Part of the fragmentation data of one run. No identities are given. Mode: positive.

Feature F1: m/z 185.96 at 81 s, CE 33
# ProductMz, rel. int.
140.05, 24
168.23, 8
169.07, 100

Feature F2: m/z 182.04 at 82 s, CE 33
# ProductMz, rel. int.
135.97, 21
164.99, 100

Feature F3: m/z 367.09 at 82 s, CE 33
# ProductMz, rel. int.
136.01, 4
140.08, 4
165.10, 11
169.16, 11
182.11, 90
186.11, 100

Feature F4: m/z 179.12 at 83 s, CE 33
# ProductMz, rel. int.
120.03, 4
129.91, 7
131.96, 100
132.96, 11
148.16, 7
161.16, 8
162.05, 5

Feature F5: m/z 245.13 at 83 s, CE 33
# ProductMz, rel. int.
112.91, 100

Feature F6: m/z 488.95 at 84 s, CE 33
# ProductMz, rel. int.
244.94, 100
472.41, 32

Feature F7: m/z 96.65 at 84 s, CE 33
# ProductMz, rel. int.
95.98, 46
96.96, 100

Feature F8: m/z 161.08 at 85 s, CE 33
# ProductMz, rel. int.
99.98, 6
105.98, 5
107.08, 27
130.07, 3
131.89, 7
143.07, 5
143.96, 100
161.09, 10

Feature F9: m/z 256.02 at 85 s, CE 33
# ProductMz, rel. int.
239.06, 100

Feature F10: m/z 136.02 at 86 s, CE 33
# ProductMz, rel. int.
88.98, 31
90.00, 3
106.90, 7
117.03, 3
118.87, 100
136.02, 72

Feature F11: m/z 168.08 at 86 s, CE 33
# ProductMz, rel. int.
121.02, 6
122.15, 5
126.03, 51
134.93, 5
148.91, 5
150.06, 10
150.98, 100
151.96, 5
168.07, 4

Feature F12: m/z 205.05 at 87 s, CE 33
# ProductMz, rel. int.
149.12, 3
170.06, 6
186.10, 9
187.11, 24
188.03, 100

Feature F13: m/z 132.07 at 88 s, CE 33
# ProductMz, rel. int.
85.87, 100

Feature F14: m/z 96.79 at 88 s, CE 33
# ProductMz, rel. int.
68.93, 1
96.95, 100

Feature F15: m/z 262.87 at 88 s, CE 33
# ProductMz, rel. int.
86.02, 6
132.00, 100
157.98, 3
173.03, 25
182.20, 5
186.87, 33
212.92, 5
216.03, 52
217.21, 10
231.06, 55
235.21, 4
244.14, 4
245.04, 11
249.06, 18

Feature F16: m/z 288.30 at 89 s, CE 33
# ProductMz, rel. int.
116.06, 7
139.88, 4
156.03, 12
157.09, 16
158.09, 8
175.11, 52
176.18, 4
228.24, 7
229.21, 17
253.23, 10
254.19, 4
270.31, 25
271.31, 100
272.32, 14

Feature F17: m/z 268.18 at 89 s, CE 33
# ProductMz, rel. int.
135.98, 100

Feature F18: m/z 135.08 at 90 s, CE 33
# ProductMz, rel. int.
89.02, 100
135.02, 7

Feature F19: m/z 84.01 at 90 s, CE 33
# ProductMz, rel. int.
83.89, 100

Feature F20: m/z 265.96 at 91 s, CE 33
# ProductMz, rel. int.
114.12, 7
132.26, 3
135.01, 4
150.01, 4
151.97, 10
162.16, 3
176.09, 62
177.22, 6
189.88, 38
204.00, 4
206.13, 5
206.97, 6
215.29, 3
216.21, 6
220.19, 25
221.17, 11
229.21, 4
230.01, 8
234.00, 100
235.64, 6
236.82, 4
247.18, 70
248.24, 56
249.12, 26
251.12, 40
252.10, 22
256.77, 11
257.85, 4

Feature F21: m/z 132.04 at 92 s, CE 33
# ProductMz, rel. int.
85.90, 100
131.90, 5

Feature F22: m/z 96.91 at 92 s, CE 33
# ProductMz, rel. int.
54.64, 5
69.15, 3
96.96, 100

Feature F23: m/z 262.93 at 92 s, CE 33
# ProductMz, rel. int.
84.00, 3
86.01, 8
115.07, 56
131.94, 71
133.00, 12
172.97, 49
179.01, 7
185.08, 5
186.96, 44
193.27, 3
202.20, 7
205.25, 13
213.05, 8
217.21, 12
219.30, 22
220.27, 8
227.03, 9
230.23, 6
230.91, 100
234.16, 3
244.04, 7
245.08, 35
246.07, 3
249.10, 15

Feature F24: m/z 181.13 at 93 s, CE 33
# ProductMz, rel. int.
132.14, 6
133.08, 70
134.08, 100
135.04, 25
148.75, 10
161.94, 6
163.00, 36
164.06, 6

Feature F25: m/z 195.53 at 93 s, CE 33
# ProductMz, rel. int.
134.97, 6
163.16, 33
163.97, 100
177.13, 15
178.13, 8
181.64, 5

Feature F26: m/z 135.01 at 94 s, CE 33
# ProductMz, rel. int.
89.00, 100
135.05, 5

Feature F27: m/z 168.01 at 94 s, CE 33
# ProductMz, rel. int.
120.99, 3
150.13, 6
150.99, 100

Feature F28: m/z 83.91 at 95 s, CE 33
# ProductMz, rel. int.
82.90, 2
83.82, 100

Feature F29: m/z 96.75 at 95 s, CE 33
# ProductMz, rel. int.
68.90, 1
97.02, 100

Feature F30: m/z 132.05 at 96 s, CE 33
# ProductMz, rel. int.
85.94, 100
131.98, 24

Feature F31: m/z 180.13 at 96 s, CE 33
# ProductMz, rel. int.
86.03, 6
132.06, 15
133.08, 90
134.03, 96
135.10, 20
147.04, 3
147.96, 8
160.89, 12
162.00, 16
162.97, 100
180.04, 4

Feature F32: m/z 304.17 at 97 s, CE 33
# ProductMz, rel. int.
109.88, 3
199.01, 22
285.21, 40
286.23, 23
286.92, 100

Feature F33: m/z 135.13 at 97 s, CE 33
# ProductMz, rel. int.
88.92, 100
135.00, 10

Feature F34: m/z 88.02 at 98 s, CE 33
# ProductMz, rel. int.
71.02, 1
87.96, 100

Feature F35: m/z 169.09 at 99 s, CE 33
# ProductMz, rel. int.
123.07, 25
141.14, 4
151.17, 10
152.08, 100

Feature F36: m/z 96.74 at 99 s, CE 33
# ProductMz, rel. int.
68.02, 1
69.02, 1
96.84, 100

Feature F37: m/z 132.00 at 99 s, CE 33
# ProductMz, rel. int.
85.95, 100
112.92, 4
113.99, 5
131.92, 36

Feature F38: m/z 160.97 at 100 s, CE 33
# ProductMz, rel. int.
86.97, 6
87.97, 48
106.06, 7
107.01, 27
117.95, 3
128.97, 5
130.02, 6
132.09, 7
132.97, 5
142.03, 8
143.01, 24
144.06, 100
146.09, 4
161.14, 13

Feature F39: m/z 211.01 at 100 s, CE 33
# ProductMz, rel. int.
88.01, 24
149.15, 3
163.93, 6
165.05, 4
173.74, 5
174.82, 43
178.00, 54
179.04, 6
192.38, 33
193.02, 100
194.14, 10
195.68, 5
200.92, 3

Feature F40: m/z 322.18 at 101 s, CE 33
# ProductMz, rel. int.
129.02, 3
146.22, 8
155.05, 11
177.06, 13
234.16, 20
235.25, 3
248.16, 25
249.26, 3
265.14, 10
304.25, 9
305.26, 100
306.34, 16

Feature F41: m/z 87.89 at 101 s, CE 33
# ProductMz, rel. int.
70.98, 1
87.97, 100

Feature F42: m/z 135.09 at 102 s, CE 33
# ProductMz, rel. int.
88.99, 100
135.07, 15

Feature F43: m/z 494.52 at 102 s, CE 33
# ProductMz, rel. int.
174.10, 6
226.13, 21
244.14, 13
271.21, 4
289.12, 3
331.00, 5
381.27, 4
392.83, 35
398.52, 75
399.34, 13
416.25, 5
417.37, 3
425.07, 95
426.09, 5
431.09, 44
431.98, 4
436.97, 100
468.00, 4
474.04, 10
476.82, 9
478.56, 6
480.34, 36
481.08, 19
482.50, 30
483.32, 11
484.67, 6
485.42, 10
486.40, 5

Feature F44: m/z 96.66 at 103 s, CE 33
# ProductMz, rel. int.
95.98, 43
97.00, 100

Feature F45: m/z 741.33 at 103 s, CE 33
# ProductMz, rel. int.
588.00, 7
588.77, 19
597.24, 100
598.32, 11
646.37, 3
710.33, 3
711.40, 6
712.20, 3
715.03, 4
717.33, 4
718.89, 4
719.85, 3
723.41, 17
724.07, 7
724.76, 6
732.05, 10
732.77, 9

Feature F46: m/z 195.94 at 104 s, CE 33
# ProductMz, rel. int.
163.06, 13
163.84, 100
177.11, 5
178.08, 5
179.01, 4
181.73, 5
186.25, 14

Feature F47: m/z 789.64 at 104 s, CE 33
# ProductMz, rel. int.
285.24, 16
391.52, 7
447.50, 6
465.49, 3
609.60, 4
627.53, 27
628.54, 10
706.58, 100
707.69, 36
732.55, 86
733.57, 26
746.50, 23
747.52, 10
758.69, 8
759.77, 5
771.64, 11
772.64, 5

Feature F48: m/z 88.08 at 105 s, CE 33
# ProductMz, rel. int.
70.98, 1
87.88, 100

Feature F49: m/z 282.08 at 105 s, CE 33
# ProductMz, rel. int.
84.87, 12
119.99, 7
135.97, 100
206.15, 5
207.00, 4
229.04, 7
264.14, 37
265.00, 8

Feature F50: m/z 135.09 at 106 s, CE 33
# ProductMz, rel. int.
88.95, 100
135.09, 19

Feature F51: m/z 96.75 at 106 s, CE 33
# ProductMz, rel. int.
95.97, 45
97.00, 100

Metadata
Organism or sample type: Nicotiana tabacum
Method: LC-MS positive ion mode, Thermo LTQ
Material: leaf
Strain: White Burley
Dataset: M-CMV infected Nicotiana tabacum
